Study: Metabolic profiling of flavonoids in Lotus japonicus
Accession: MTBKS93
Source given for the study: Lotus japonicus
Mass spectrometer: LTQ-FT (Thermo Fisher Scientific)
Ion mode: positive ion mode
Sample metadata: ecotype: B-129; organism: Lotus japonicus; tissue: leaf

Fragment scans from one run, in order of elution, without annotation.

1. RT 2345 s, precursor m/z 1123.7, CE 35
#mz;Intensity
1065.6;100
1066.6;64
1105.7;24
1067.6;17
1106.6;14
994.6;7
1107.7;6
995.6;4
1095.6;4
1038.7;3
1037.6;2
863.5;2
898.6;2
1096.7;2
1061.8;2
864.6;2
996.6;1
1039.6;1
948.8;1
767.4;1

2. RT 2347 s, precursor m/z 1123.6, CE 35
#mz;Intensity
1065.6;100
1066.6;64
1105.6;23
1067.7;19
1106.6;14
994.5;7
1107.7;5
995.5;4
1037.7;3
1038.7;3
1096.7;3
1095.7;3
863.4;3
864.6;2
948.6;1
898.4;1
949.7;1
1097.7;1

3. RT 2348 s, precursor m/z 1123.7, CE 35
#mz;Intensity
1065.6;100
1066.6;55
1105.6;23
1067.6;16
1106.7;15
994.6;7
995.6;4
1095.6;4
1107.7;4
1037.6;4
863.6;3
1038.6;3
1096.6;2
898.5;2
996.8;1
948.7;1
1061.8;1
864.5;1
899.5;1

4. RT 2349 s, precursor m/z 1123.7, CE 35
#mz;Intensity
1065.6;100
1066.6;69
1105.6;25
1067.7;22
1106.6;17
994.6;7
1107.7;6
995.5;5
1037.6;4
1095.6;3
1038.6;3
863.5;2
1096.5;2
898.5;2
1061.7;1
899.6;1
948.7;1
996.7;1
1097.6;1
1039.7;1
864.6;1

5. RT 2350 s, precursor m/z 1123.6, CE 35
#mz;Intensity
1065.6;100
1066.6;65
1105.7;24
1067.7;17
1106.7;14
994.6;10
1107.7;5
995.6;4
1037.6;4
1095.6;4
863.4;3
1096.7;2
1038.5;2
864.5;2
1061.7;2
898.6;2
996.5;1
881.5;1

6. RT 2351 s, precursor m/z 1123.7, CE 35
#mz;Intensity
1065.6;100
1066.6;57
1105.7;21
1067.6;19
1106.6;14
994.6;7
1107.7;5
995.6;4
1095.7;3
863.5;3
1037.6;3
1038.7;2
1096.7;2
864.4;2
1061.7;2
948.7;1
996.6;1
898.4;1
1039.7;1
1062.6;1

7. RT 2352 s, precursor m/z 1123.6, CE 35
#mz;Intensity
1065.6;100
1066.6;67
1105.6;27
1067.6;17
1106.6;15
994.6;9
1037.6;5
1107.7;4
995.6;4
1038.6;3
1095.6;3
863.5;3
864.6;2
898.5;2
1096.6;1
1062.7;1
948.6;1
1039.7;1
899.5;1
1097.7;1

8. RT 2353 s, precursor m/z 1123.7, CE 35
#mz;Intensity
1065.6;100
1066.6;57
1105.7;23
1067.7;18
1106.7;15
994.7;8
1107.8;5
995.6;4
1037.7;3
1095.6;3
863.3;3
1038.5;2
1096.6;2
948.7;2
864.4;2
1061.7;1
899.6;1
996.6;1

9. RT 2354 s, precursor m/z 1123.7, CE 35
#mz;Intensity
1065.6;100
1066.6;58
1105.7;20
1067.6;19
1106.7;15
994.6;9
1107.6;5
995.7;4
1037.6;3
1095.7;3
1038.7;2
863.5;2
948.6;2
898.7;1
996.6;1
881.5;1
1061.7;1
899.7;1
864.6;1
1039.8;1
1096.6;1

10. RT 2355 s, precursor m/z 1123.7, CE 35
#mz;Intensity
1065.6;100
1066.7;60
1105.6;23
1067.8;17
1106.7;17
994.6;5
1107.6;5
995.6;4
1037.6;3
1095.5;3
1038.7;3
863.5;2
1096.6;2
898.5;2
899.7;2
1061.6;1
864.6;1
881.5;1

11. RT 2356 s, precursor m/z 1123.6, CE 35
#mz;Intensity
1065.7;100
1066.6;62
1105.7;24
1067.6;18
1106.7;15
994.6;7
995.6;4
1107.6;4
1037.6;3
1095.7;3
1038.7;3
863.5;3
1096.7;2
864.5;2
996.7;2
898.6;2
899.6;1
948.7;1
1061.8;1

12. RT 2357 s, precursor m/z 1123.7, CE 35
#mz;Intensity
1065.6;100
1066.6;61
1105.7;20
1067.6;19
1106.7;16
994.6;7
1107.7;5
1037.6;4
1095.6;3
995.5;3
1038.6;3
1096.6;3
863.4;3
1105.0;2
898.6;2
864.5;2
996.6;2
949.8;2
948.6;1
1061.6;1
1039.7;1
911.7;1
1062.8;1
899.5;1

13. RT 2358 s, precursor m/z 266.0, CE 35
#mz;Intensity
249.2;100
238.1;1
202.1;1

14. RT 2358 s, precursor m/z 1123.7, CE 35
#mz;Intensity
1065.6;100
1066.6;63
1105.7;24
1067.6;17
1106.7;15
994.6;8
1107.7;5
995.6;4
1095.6;4
1037.7;4
1038.6;2
863.4;2
996.5;2
1096.5;2
898.6;1
864.4;1
1061.6;1
881.5;1

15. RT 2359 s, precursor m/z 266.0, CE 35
#mz;Intensity
249.1;100
238.0;1

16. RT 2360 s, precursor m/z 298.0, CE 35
#mz;Intensity
147.0;100
280.6;13
164.1;3

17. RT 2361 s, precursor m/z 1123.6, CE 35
#mz;Intensity
1065.6;100
1066.7;62
1105.6;24
1067.7;21
1106.7;17
994.5;7
995.6;4
1107.8;4
1037.5;4
1095.7;4
863.4;3
1038.6;2
1096.7;2
966.6;2
996.6;2
899.7;2
864.4;2
948.6;1
767.5;1
898.6;1
881.5;1
1062.7;1

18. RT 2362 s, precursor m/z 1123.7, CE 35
#mz;Intensity
1065.6;100
1066.6;61
1105.6;25
1067.6;21
1106.7;16
994.6;7
995.7;5
1107.7;5
1038.8;3
1037.6;3
1095.6;3
1096.6;2
898.6;2
863.5;2
1061.6;2
948.6;1
996.7;1

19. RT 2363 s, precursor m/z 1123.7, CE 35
#mz;Intensity
1065.6;100
1066.6;60
1105.7;22
1067.6;17
1106.6;16
994.6;8
1107.7;5
995.6;5
863.4;4
1037.7;3
1038.7;3
1095.7;3
1096.6;2
1061.5;2
948.6;2
898.7;1
996.7;1
864.5;1
949.7;1

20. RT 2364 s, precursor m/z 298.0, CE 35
#mz;Intensity
147.0;100
280.7;13
164.1;3
279.9;3

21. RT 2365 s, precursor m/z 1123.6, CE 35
#mz;Intensity
1065.6;100
1066.6;61
1105.7;25
1067.7;17
1106.6;16
994.6;9
995.6;5
1095.7;4
1037.5;4
1107.7;4
863.5;3
1038.5;3
1096.7;2
898.6;2
864.5;1
1039.7;1
948.7;1
996.8;1
1061.8;1

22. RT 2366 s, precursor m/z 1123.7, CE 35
#mz;Intensity
1065.7;100
1066.6;57
1105.7;24
1067.6;20
1106.7;15
994.6;6
1107.7;5
995.6;4
1037.6;4
1095.7;3
1038.7;2
863.5;2
948.6;2
1096.7;2
1061.7;2
864.5;2
898.6;1
1062.7;1
899.5;1
996.6;1
976.7;1

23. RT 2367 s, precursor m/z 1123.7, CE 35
#mz;Intensity
1065.6;100
1066.6;60
1105.5;22
1067.7;18
1106.6;15
994.5;7
1107.8;5
995.6;4
1095.7;3
1037.7;3
1038.6;3
863.5;2
1096.6;2
898.4;2
1061.6;1
996.5;1
948.7;1
899.7;1
966.6;1

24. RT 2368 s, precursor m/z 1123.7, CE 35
#mz;Intensity
1065.6;100
1066.7;58
1105.6;24
1067.7;22
1106.7;17
1107.8;6
994.5;6
995.6;4
1037.6;4
1038.7;3
1095.6;3
863.4;3
1096.7;2
898.6;2
996.5;2
1061.7;2
899.6;1
1039.6;1

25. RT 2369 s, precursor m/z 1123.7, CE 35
#mz;Intensity
1065.6;100
1066.6;62
1105.7;23
1067.7;22
1106.7;16
994.5;8
995.6;4
1107.8;4
1037.6;4
1095.6;3
1038.7;3
863.4;2
1096.7;2
864.5;2
1061.7;2
1039.6;2
898.5;1
996.7;1
881.2;1
768.3;1

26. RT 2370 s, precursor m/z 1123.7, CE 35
#mz;Intensity
1065.6;100
1066.6;68
1105.7;23
1067.6;21
1106.7;15
994.6;8
1107.7;6
995.6;5
1037.6;4
1096.5;3
1095.6;3
1038.5;3
863.5;2
1061.8;2
898.7;1
864.5;1
1039.6;1
948.6;1
881.5;1
996.7;1

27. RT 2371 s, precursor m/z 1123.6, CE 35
#mz;Intensity
1065.6;100
1066.6;65
1105.6;21
1067.6;18
1106.6;17
994.5;8
1107.6;5
995.6;4
1095.6;4
1037.7;3
1038.7;2
863.4;2
996.7;2
864.5;2
1096.7;2
898.5;2
1039.8;1
1061.6;1
949.7;1

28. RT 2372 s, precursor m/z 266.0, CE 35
#mz;Intensity
249.1;100

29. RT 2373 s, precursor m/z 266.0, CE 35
#mz;Intensity
249.1;100

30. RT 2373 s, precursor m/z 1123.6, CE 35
#mz;Intensity
1065.6;100
1066.6;63
1105.6;24
1067.7;19
1106.7;15
994.7;8
1107.7;5
995.7;4
1038.6;4
1095.7;4
1096.6;3
863.5;2
1037.6;2
898.6;2
864.5;2
1061.7;1
948.6;1
1062.8;1
996.7;1
881.4;1

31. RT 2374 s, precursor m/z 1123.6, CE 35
#mz;Intensity
1065.6;100
1066.7;60
1105.7;23
1067.7;17
1106.7;16
994.5;8
1107.7;5
1037.7;4
995.6;4
1095.6;3
1038.7;3
1096.6;3
863.5;2
1061.6;2
996.7;2
949.7;1
899.5;1
898.7;1
948.8;1
1097.7;1

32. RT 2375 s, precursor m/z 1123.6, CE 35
#mz;Intensity
1065.6;100
1066.6;59
1105.7;24
1067.6;19
1106.7;16
994.6;7
1107.6;7
995.6;5
1095.6;3
1037.6;3
1038.6;2
1096.7;2
863.4;2
898.4;2
1097.7;1
864.4;1

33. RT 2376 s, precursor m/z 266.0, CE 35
#mz;Intensity
249.0;100

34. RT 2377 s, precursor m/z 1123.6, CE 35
#mz;Intensity
1065.6;100
1066.7;62
1105.6;21
1067.7;17
1106.6;17
994.6;7
1107.8;6
1037.6;4
1095.7;3
995.6;3
898.5;2
863.4;2
1096.7;2
1061.6;2
1038.7;2
1062.6;2
864.6;1
996.6;1
948.7;1

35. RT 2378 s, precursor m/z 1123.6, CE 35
#mz;Intensity
1065.6;100
1066.6;61
1105.6;21
1067.6;18
1106.7;14
994.6;7
1107.7;5
995.7;4
1095.6;3
1037.7;3
1096.6;2
1038.6;2
863.5;2
864.6;2
898.5;1
899.5;1
1061.8;1
996.7;1
881.6;1

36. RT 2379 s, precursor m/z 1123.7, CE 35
#mz;Intensity
1065.6;100
1066.7;56
1105.6;23
1067.7;18
1106.7;13
1107.8;7
994.6;7
995.6;4
863.4;3
1095.7;3
1037.7;3
1096.8;2
1038.8;2
864.6;2
1061.7;2
898.6;2
948.6;1
785.5;1
996.7;1

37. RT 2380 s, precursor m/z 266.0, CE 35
#mz;Intensity
249.1;100

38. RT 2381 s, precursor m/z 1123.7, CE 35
#mz;Intensity
1065.6;100
1066.7;63
1105.6;22
1067.6;18
1106.7;16
994.6;8
1107.8;4
995.6;4
1037.7;4
1095.5;3
1038.6;3
863.5;3
898.5;2
1096.7;2
966.6;2
996.5;1
864.5;1
1062.7;1
948.6;1
1061.8;1

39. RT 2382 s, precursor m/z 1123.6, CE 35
#mz;Intensity
1065.6;100
1066.7;56
1105.6;23
1067.6;18
1106.6;15
994.6;7
1107.7;7
995.6;4
1095.6;4
863.6;3
1037.6;3
1096.6;2
1038.6;2
1061.9;2
898.5;2
996.7;2
966.8;1
864.7;1
1062.9;1

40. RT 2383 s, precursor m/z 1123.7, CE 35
#mz;Intensity
1065.6;100
1066.7;54
1105.7;22
1067.7;19
1106.7;14
994.6;7
1107.8;4
995.7;4
1095.6;3
1037.7;3
1038.6;2
1096.6;2
863.4;2
864.6;2
996.6;2
948.5;1
949.7;1
881.5;1
898.6;1
1062.6;1
1061.7;1

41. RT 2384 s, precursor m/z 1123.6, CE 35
#mz;Intensity
1065.6;100
1066.6;64
1105.6;26
1067.6;16
1106.7;14
994.6;5
995.5;5
1107.7;5
863.5;4
1038.6;3
1037.6;3
1095.5;3
1096.7;2
996.5;2
948.7;2
864.6;2
898.5;1
1061.7;1
899.5;1

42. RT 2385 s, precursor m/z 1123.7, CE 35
#mz;Intensity
1065.6;100
1066.6;62
1105.6;24
1067.6;19
1106.6;17
994.5;9
995.6;5
1107.7;5
1095.5;4
1038.6;3
1037.7;3
1096.6;2
863.7;2
898.6;2
1061.7;2
948.7;2
1021.6;1
996.5;1
864.6;1
1062.8;1

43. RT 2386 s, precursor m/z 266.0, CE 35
#mz;Intensity
249.0;100

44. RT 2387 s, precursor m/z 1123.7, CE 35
#mz;Intensity
1065.6;100
1066.6;64
1067.7;24
1105.6;23
1106.7;15
994.7;6
1107.6;5
995.6;4
1096.6;3
1038.7;3
1037.6;3
1095.6;3
1061.8;2
863.5;2
898.7;2
864.6;2
1097.7;1
996.7;1
1062.7;1

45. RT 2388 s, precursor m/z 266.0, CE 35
#mz;Intensity
249.1;100

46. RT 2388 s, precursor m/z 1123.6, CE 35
#mz;Intensity
1065.6;100
1066.7;65
1105.7;20
1067.7;19
1106.7;15
1107.7;7
994.5;6
995.4;4
1037.6;3
863.5;2
1096.8;2
1038.7;2
1095.7;2
948.6;1
898.5;1
899.5;1
996.9;1
864.4;1
1061.6;1

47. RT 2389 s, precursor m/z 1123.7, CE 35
#mz;Intensity
1065.6;100
1066.6;55
1105.7;22
1067.6;19
1106.6;17
994.6;8
1107.7;4
1095.6;3
995.6;3
1037.6;3
863.5;3
1096.7;2
1038.6;2
996.8;2
898.6;1
1061.7;1
948.6;1
1062.7;1
1039.6;1
949.6;1

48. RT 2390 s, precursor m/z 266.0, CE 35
#mz;Intensity
249.0;100

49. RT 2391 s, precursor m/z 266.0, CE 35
#mz;Intensity
249.0;100

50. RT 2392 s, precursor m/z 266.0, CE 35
#mz;Intensity
249.0;100

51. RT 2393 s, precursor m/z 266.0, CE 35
#mz;Intensity
249.1;100
